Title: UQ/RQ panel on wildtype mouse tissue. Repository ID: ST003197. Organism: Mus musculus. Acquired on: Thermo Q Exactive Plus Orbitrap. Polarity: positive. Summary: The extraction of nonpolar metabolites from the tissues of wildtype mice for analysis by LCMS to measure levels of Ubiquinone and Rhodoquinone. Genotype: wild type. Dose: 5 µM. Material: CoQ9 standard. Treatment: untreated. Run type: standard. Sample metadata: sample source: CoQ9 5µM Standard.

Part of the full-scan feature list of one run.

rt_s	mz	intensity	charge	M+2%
212	757.471	1.4e4	-	-
212	730.424	1.3e4	-	-
215	816.700	1.2e4	-	-
221	601.526	1.4e4	-	-
223	686.393	1.6e4	1	-
224	686.405	1.4e4	1	-
228	766.543	1.4e4	-	-
229	766.549	1.3e4	-	-
229	790.566	1.3e4	-	-
231	836.540	1.6e4	1	-
232	812.518	2.5e4	-	-
232	906.606	1.2e4	-	-
232	672.525	1.1e4	-	-
235	759.577	1.5e4	-	-
235	889.574	1.1e4	-	-
236	787.596	2.7e4	-	-
236	810.599	2.6e4	-	-
236	782.573	2.1e4	1	-
236	808.587	1.3e4	-	-
236	834.599	1.1e4	-	-
237	605.547	1.4e4	1	-
238	682.486	1.0e4	-	-
239	836.536	2.4e4	1	-
239	845.522	2.4e4	-	-
239	758.464	1.9e4	-	-
239	719.337	1.8e4	-	-
239	862.491	1.7e4	1	-
239	743.440	1.6e4	-	-
239	666.461	1.5e4	-	-
239	780.553	1.3e4	-	-
239	797.536	1.3e4	-	-
239	691.306	1.1e4	-	-
239	661.486	1.1e4	-	-
239	814.653	2.7e4	-	-
239	726.458	2.6e4	-	-
239	816.689	2.5e4	-	-
239	687.389	2.1e4	-	-
239	731.421	1.9e4	1	-
239	735.311	1.4e4	-	-
239	737.503	1.3e4	-	-
239	872.727	1.2e4	-	-
240	677.481	1.6e4	-	-
240	767.543	1.5e4	-	-
240	790.566	1.4e4	1	-
240	692.508	1.1e4	-	-
241	789.618	2.7e4	-	-
241	810.587	2.7e4	-	-
241	762.605	1.8e4	1	-
241	734.573	1.7e4	-	-
241	633.447	1.5e4	-	-
241	776.583	1.3e4	-	-
241	748.542	1.1e4	-	-
241	787.464	1.1e4	-	-
241	753.513	2.0e4	-	-
241	765.528	1.3e4	-	-
242	768.552	1.4e4	-	-
242	615.486	1.3e4	-	-
242	645.382	1.1e4	-	-
243	717.542	1.1e4	-	-
244	604.536	1.1e4	-	-
244	852.425	1.2e4	-	-
245	845.508	2.0e4	-	-
245	666.455	1.9e4	-	-
245	615.591	1.7e4	-	-
245	793.573	1.7e4	-	-
245	775.449	1.6e4	-	-
245	721.495	1.5e4	-	-
245	683.430	1.2e4	-	-
245	865.683	1.1e4	-	-
245	810.566	2.6e4	-	-
245	833.442	1.6e4	1	-
246	744.436	2.1e4	-	-
246	603.444	2.1e4	-	-
246	869.718	1.8e4	1	-
246	814.635	1.6e4	-	-
246	602.524	1.3e4	-	-
246	754.521	1.1e4	-	-
247	734.576	1.9e4	-	-
247	705.319	1.7e4	-	-
247	896.729	1.6e4	-	-
247	691.499	1.4e4	-	-
247	631.625	1.2e4	-	-
247	676.526	1.1e4	-	-
247	789.623	2.5e4	-	-
247	638.656	1.9e4	1	-
247	703.533	1.8e4	-	-
247	907.532	1.7e4	1	-
247	715.554	1.3e4	-	-
247	699.532	1.2e4	-	-
247	820.491	1.1e4	-	-
248	857.521	2.9e4	-	-
248	878.503	2.1e4	-	-
249	643.520	1.8e4	-	-
249	646.471	1.4e4	-	-
249	644.379	1.1e4	-	-
249	712.574	1.1e4	-	-
249	724.494	1.1e4	-	-
249	830.605	1.1e4	-	-
249	723.503	2.8e4	-	-
249	897.765	2.7e4	1	36
249	710.486	2.6e4	-	-
249	682.484	2.3e4	-	-
249	733.562	2.2e4	-	-
249	784.590	2.0e4	-	-
249	637.391	2.0e4	-	-
249	787.443	2.0e4	-	-
249	748.544	2.0e4	-	-
249	639.349	1.9e4	-	-
249	721.294	1.8e4	-	-
249	975.756	1.7e4	-	-
249	872.760	1.6e4	-	-
249	749.326	1.6e4	-	-
249	744.443	1.5e4	-	-
249	798.549	1.4e4	-	-
249	655.492	1.3e4	-	-
249	789.468	1.3e4	-	-
249	835.581	1.3e4	-	-
249	820.611	1.2e4	-	-
249	664.998	1.2e4	-	-
249	688.402	1.2e4	-	-
249	771.443	1.1e4	-	-
249	627.392	1.0e4	-	-
249	738.508	1.0e4	-	-
250	666.449	2.9e4	-	-
250	618.417	2.7e4	-	-
250	689.526	2.7e4	-	-
250	654.516	1.6e4	-	-
250	738.627	1.4e4	-	-
250	832.642	2.7e4	-	-
250	674.504	2.5e4	-	-
250	912.749	2.4e4	-	-
250	687.552	2.2e4	-	-
250	670.524	2.1e4	-	-
250	671.504	1.9e4	-	-
250	635.984	1.2e4	-	-
251	910.718	2.5e4	-	-
251	742.577	2.2e4	-	-
251	697.515	1.5e4	-	-
251	792.574	1.4e4	-	-
251	846.627	1.2e4	-	-
252	780.580	2.7e4	2	-
252	809.590	2.5e4	-	-
252	698.541	2.2e4	-	-
252	816.638	2.0e4	-	-
252	699.523	1.8e4	-	-
252	799.581	1.7e4	-	-
252	752.063	1.6e4	-	-
252	619.961	1.6e4	-	-
252	726.587	1.6e4	-	-
252	668.541	1.5e4	-	-
252	694.026	1.5e4	-	-
252	606.968	1.4e4	-	-
252	768.602	1.3e4	-	-
252	701.545	2.9e4	-	-
252	838.620	2.7e4	-	-
252	704.519	2.4e4	-	-
252	606.476	2.4e4	1	76
252	823.103	2.2e4	-	-
252	626.497	2.1e4	-	-
252	705.510	2.1e4	-	-
252	840.661	2.0e4	-	-
252	665.011	1.9e4	-	-
252	723.046	1.8e4	-	-
252	862.501	1.7e4	-	-
252	755.574	1.6e4	-	-
252	710.597	1.5e4	-	-
252	860.660	1.5e4	-	-
252	694.567	1.4e4	-	-
252	828.627	1.4e4	-	-
252	810.104	1.4e4	-	-
252	944.710	1.2e4	-	-
252	839.120	1.1e4	-	-
253	749.549	2.7e4	-	-
253	885.690	2.5e4	-	-
253	969.663	2.4e4	-	-
253	814.646	2.3e4	-	-
253	840.562	2.2e4	-	-
253	836.599	2.2e4	-	-
253	936.737	2.1e4	-	-
253	905.521	1.9e4	-	-
253	639.423	1.9e4	-	-
253	914.760	1.9e4	-	-
253	788.895	1.8e4	1	-
253	802.496	1.6e4	-	-
253	874.781	1.3e4	-	-
253	631.628	1.1e4	-	-
253	988.711	1.1e4	-	-
253	721.484	2.4e4	-	-
253	823.621	2.3e4	-	-
253	837.596	1.9e4	-	-
253	854.587	1.3e4	-	-
253	667.412	1.1e4	-	-
253	602.524	1.0e4	-	-
254	728.595	2.5e4	-	-
254	623.381	2.4e4	-	-
254	770.609	2.3e4	-	-
254	743.418	2.0e4	-	-
254	703.417	2.0e4	-	-
254	887.703	1.9e4	-	-
254	715.553	1.8e4	-	-
254	710.494	1.5e4	-	-
254	930.679	1.4e4	-	-
254	961.711	1.4e4	-	-
254	900.793	1.2e4	-	-
254	834.596	1.2e4	-	-
254	968.689	1.1e4	-	-
254	682.580	1.0e4	-	-
255	678.003	2.3e4	-	-
255	654.562	1.5e4	-	-
255	879.746	1.3e4	-	-
255	684.566	2.9e4	-	-
255	737.493	2.6e4	1	-
255	926.682	2.0e4	-	-
255	618.409	2.0e4	-	-
255	790.596	1.9e4	-	-
255	956.733	1.9e4	-	-
255	830.621	1.7e4	-	-
255	768.616	1.6e4	-	-
255	692.027	1.4e4	-	-
255	611.615	1.3e4	-	-
255	633.988	1.3e4	-	-
255	682.495	1.2e4	-	-
255	971.718	1.1e4	-	-
256	880.633	2.9e4	-	-
256	744.575	2.7e4	-	-
256	852.614	2.4e4	-	-
256	729.548	2.1e4	-	-
256	880.282	1.7e4	-	-
256	817.604	1.6e4	-	-
256	713.551	1.5e4	-	-
256	622.536	1.5e4	-	-
257	881.291	2.9e4	-	-
257	631.481	2.6e4	-	-
257	838.631	2.5e4	-	-
257	637.386	2.3e4	-	-
257	815.625	2.0e4	-	-
257	903.650	1.9e4	-	-
257	758.577	1.9e4	-	-
257	765.529	1.9e4	-	-
257	863.649	1.9e4	-	-
257	983.542	1.7e4	-	-
257	842.660	1.5e4	-	-
257	810.112	1.4e4	-	-
257	724.607	1.3e4	-	-
257	882.278	1.1e4	-	-
257	823.605	2.7e4	-	-
257	638.558	1.9e4	-	-
257	712.579	1.5e4	-	-
257	641.529	1.5e4	-	-
257	852.121	1.3e4	-	-
257	641.466	1.1e4	-	-
257	634.970	1.0e4	-	-
258	839.659	2.2e4	-	-
258	687.535	2.2e4	-	-
258	771.592	2.1e4	-	-
258	663.013	1.5e4	-	-
258	683.532	1.3e4	-	-
258	874.634	1.3e4	-	-
258	728.451	1.1e4	-	-
258	797.512	2.4e4	-	-
258	652.554	2.0e4	-	-
258	787.459	1.8e4	-	-
258	656.386	1.5e4	-	-
258	650.549	1.3e4	-	-
259	707.468	2.8e4	-	-
259	863.634	2.4e4	-	-
259	841.664	2.3e4	-	-
259	671.469	2.2e4	-	-
259	721.478	1.8e4	-	-
259	969.691	1.7e4	-	-
259	798.645	1.7e4	-	-
259	741.574	1.6e4	-	-
259	693.012	1.5e4	-	-
259	959.708	1.4e4	1	-
259	754.499	1.2e4	-	-
259	612.357	1.2e4	-	-
259	974.728	1.0e4	-	-
260	858.664	2.4e4	-	-
260	929.701	2.3e4	-	-
260	967.704	2.3e4	-	-
260	837.582	2.3e4	-	-
260	623.372	2.0e4	-	-
260	624.563	2.0e4	-	-
260	830.632	2.0e4	-	-
260	819.607	1.9e4	-	-
260	970.716	1.9e4	-	-
260	952.709	1.6e4	-	-
260	695.591	1.5e4	-	-
260	843.606	1.4e4	-	-
260	986.703	1.4e4	-	-
260	841.555	1.3e4	-	-
260	900.657	1.1e4	-	-
260	727.457	2.7e4	-	-
260	785.581	2.7e4	-	-
260	927.703	2.6e4	-	-
260	755.578	2.6e4	-	-
260	800.607	2.4e4	-	-
260	779.093	2.1e4	-	-
260	683.423	1.9e4	-	-
260	752.628	1.7e4	-	-
260	802.607	1.5e4	-	-
260	846.639	1.4e4	-	-
261	795.531	2.8e4	-	-
261	853.589	2.8e4	-	-
261	814.640	2.7e4	-	-
261	635.458	2.5e4	-	-
261	622.433	2.4e4	-	-
261	791.544	2.3e4	-	-
261	943.731	2.2e4	-	-
261	952.731	2.1e4	-	-
261	840.564	1.9e4	-	-
261	756.595	1.8e4	-	-
261	820.606	1.7e4	-	-
261	667.419	1.6e4	-	-
261	818.610	1.6e4	-	-
261	890.665	1.5e4	-	-
261	682.592	1.5e4	-	-
261	792.674	1.4e4	-	-
261	696.605	1.4e4	-	-
261	722.033	1.3e4	-	-
261	651.558	1.3e4	-	-
261	862.507	1.2e4	-	-
261	651.440	1.1e4	-	-
261	801.494	2.6e4	-	-
261	648.460	2.3e4	-	-
261	721.054	2.2e4	-	-
261	848.629	2.1e4	-	-
261	880.646	1.8e4	-	-
261	849.603	1.7e4	-	-
261	766.649	1.3e4	-	-
262	854.583	3.0e4	-	-
262	841.680	2.7e4	1	-
262	904.652	2.6e4	-	-
262	926.726	2.3e4	-	-
262	872.753	2.1e4	-	-
262	706.494	1.9e4	-	-
262	759.586	1.8e4	-	-
262	948.720	1.3e4	-	-
262	606.542	1.1e4	-	-
263	789.602	2.7e4	-	-
263	746.551	2.4e4	-	-
263	751.053	1.3e4	-	-
263	750.524	2.7e4	-	-
263	614.344	2.6e4	1	-
263	638.569	2.4e4	-	-
263	786.605	2.1e4	-	-
263	717.551	1.7e4	-	-
263	636.565	1.6e4	1	-
263	837.140	1.6e4	-	-
263	664.565	1.5e4	-	-
263	670.522	1.5e4	-	-
263	762.565	1.2e4	-	-
263	612.168	1.1e4	-	-
264	916.690	2.9e4	-	-
264	815.637	2.7e4	-	-
264	771.611	2.4e4	-	-
264	717.563	2.3e4	-	-
264	894.175	2.3e4	-	-
264	656.230	2.2e4	-	-
264	829.621	2.1e4	-	-
264	744.593	2.1e4	1	-
264	743.437	2.0e4	-	-
264	692.476	2.0e4	-	-
264	965.718	2.0e4	-	-
264	959.724	1.9e4	-	-
264	637.394	1.9e4	-	-
264	890.655	1.8e4	-	-
264	845.643	1.6e4	-	-
264	968.718	1.5e4	-	-
264	890.786	1.5e4	-	-
264	645.470	1.5e4	-	-
264	986.721	1.4e4	-	-
264	980.744	1.3e4	-	-
264	619.526	1.0e4	-	-
265	801.627	2.8e4	-	-
265	858.671	2.5e4	-	-
265	610.614	2.5e4	-	-
265	722.626	2.3e4	-	-
265	970.733	2.1e4	1	-
265	902.693	1.7e4	-	-
265	944.715	1.7e4	-	-
265	776.571	1.6e4	-	-
265	831.616	1.6e4	-	-
265	662.451	1.3e4	-	-
265	724.620	1.2e4	-	-
265	879.624	2.3e4	-	-
265	765.516	2.0e4	-	-
265	601.449	1.8e4	-	-
265	923.199	1.5e4	-	-
265	695.606	1.4e4	-	-
265	958.724	1.3e4	-	-
265	696.623	1.3e4	-	-
265	796.665	1.3e4	-	-
266	630.494	2.9e4	-	-
266	878.646	1.8e4	-	-
266	764.651	1.7e4	-	-
266	826.611	1.6e4	-	-
266	606.538	1.3e4	-	-
266	682.603	1.1e4	-	-
266	711.440	2.1e4	-	-
